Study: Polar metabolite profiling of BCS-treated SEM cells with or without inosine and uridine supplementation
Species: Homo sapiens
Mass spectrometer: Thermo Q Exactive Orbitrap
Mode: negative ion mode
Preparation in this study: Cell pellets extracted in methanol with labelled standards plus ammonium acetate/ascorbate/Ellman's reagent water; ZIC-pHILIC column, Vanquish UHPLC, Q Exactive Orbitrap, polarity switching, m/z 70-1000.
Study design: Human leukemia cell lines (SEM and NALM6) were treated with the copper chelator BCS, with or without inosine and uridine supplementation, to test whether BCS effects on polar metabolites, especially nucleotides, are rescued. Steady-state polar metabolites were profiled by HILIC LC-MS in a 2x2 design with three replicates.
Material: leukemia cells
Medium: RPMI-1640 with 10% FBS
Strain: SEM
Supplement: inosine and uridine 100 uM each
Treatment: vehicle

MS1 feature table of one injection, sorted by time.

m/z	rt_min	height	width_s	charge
245.039	1.24	2.4e4	24	-
242.221	1.24	2.2e4	49	-
440.872	1.24	2.0e4	8	-
139.078	1.26	2.0e4	16	-
106.042	1.28	2.8e5	5	-
97.041	1.28	2.6e4	17	-
95.025	1.28	2.4e4	59	-
213.114	1.28	2.1e4	12	-
139.011	1.30	2.6e4	22	-
215.014	1.30	2.3e4	32	-
229.145	1.30	2.3e4	31	-
173.959	1.32	2.6e4	24	-
273.976	1.32	2.2e4	12	-
299.202	1.32	2.1e4	34	-
694.958	1.32	1.9e4	11	-
215.093	1.34	2.3e4	84	-
337.312	1.34	2.2e4	12	-
260.918	1.34	1.7e4	28	-
311.296	1.36	2.6e4	14	-
199.062	1.36	2.0e4	5	-
225.150	1.36	1.9e4	14	-
190.037	1.38	2.5e4	28	-
241.029	1.38	2.4e4	25	-
292.192	1.38	2.1e4	13	-
473.283	1.40	8.5e4	7	-
302.928	1.40	2.6e4	26	-
229.959	1.40	2.3e4	22	-
297.917	1.42	3.8e4	37	-
360.888	1.42	3.2e4	17	-
161.047	1.42	2.3e4	18	-
242.961	1.42	2.1e4	25	-
365.975	1.42	2.0e4	12	-
122.037	1.44	4.4e4	5	-
132.058	1.44	4.1e4	19	-
163.063	1.44	3.7e4	37	-
136.053	1.44	3.2e4	17	-
152.048	1.44	2.9e4	20	-
94.984	1.44	2.9e4	12	-
165.032	1.44	2.7e4	32	-
149.037	1.44	2.5e4	10	-
130.016	1.44	2.2e4	10	-
228.014	1.44	2.0e4	24	-
139.053	1.44	2.0e4	6	-
179.996	1.44	1.7e4	7	-
173.083	1.46	3.8e4	59	-
153.993	1.46	2.4e4	42	-
79.957	1.46	2.3e4	44	-
167.059	1.46	2.2e4	10	-
169.027	1.46	1.8e4	17	-
163.078	1.48	8.3e4	92	-
187.062	1.48	3.1e4	52	-
513.165	1.48	3.0e4	78	-
227.093	1.48	2.5e4	26	-
440.873	1.48	2.1e4	7	-
270.135	1.48	2.1e4	12	-
299.259	1.50	3.0e4	73	-
285.271	1.50	2.8e4	6	-
237.077	1.50	2.5e4	63	-
145.088	1.50	2.5e4	86	-
151.053	1.50	2.2e4	26	-
198.987	1.50	2.2e4	13	-
168.051	1.50	2.1e4	22	-
155.109	1.50	2.0e4	10	-
349.205	1.52	3.4e4	64	-
94.984	1.52	2.7e4	5	-
143.036	1.52	2.6e4	54	-
270.207	1.52	2.5e4	25	-
111.058	1.52	2.3e4	10	-
456.939	1.52	2.2e4	22	-
196.026	1.52	2.1e4	22	-
325.167	1.52	2.0e4	12	-
88.040	1.52	2.0e4	14	-
149.062	1.52	2.0e4	6	-
241.145	1.54	2.9e4	62	-
213.223	1.54	2.1e4	20	-
102.056	1.54	2.0e4	11	-
270.215	1.54	1.9e4	6	-
217.043	1.56	4.2e4	65	-
200.003	1.56	2.9e4	40	-
73.017	1.56	2.3e4	18	-
210.973	1.56	2.0e4	6	-
353.200	1.56	1.8e4	10	-
148.053	1.58	3.4e4	7	-
134.037	1.58	3.2e4	24	-
124.053	1.58	2.8e4	18	-
142.052	1.58	1.9e4	11	-
80.965	1.60	1.4e6	73	-
101.036	1.60	2.6e4	19	-
273.976	1.60	2.3e4	6	-
398.958	1.60	2.2e4	10	-
260.929	1.60	2.2e4	11	-
113.062	1.62	2.6e4	13	-
164.985	1.62	2.4e4	12	-
103.041	1.62	2.2e4	56	-
208.986	1.62	2.0e4	20	-
112.014	1.62	1.9e4	8	-
241.029	1.64	2.9e4	12	-
97.041	1.64	2.3e4	8	-
130.016	1.66	2.0e4	8	-
790.941	1.68	6.7e4	34	-
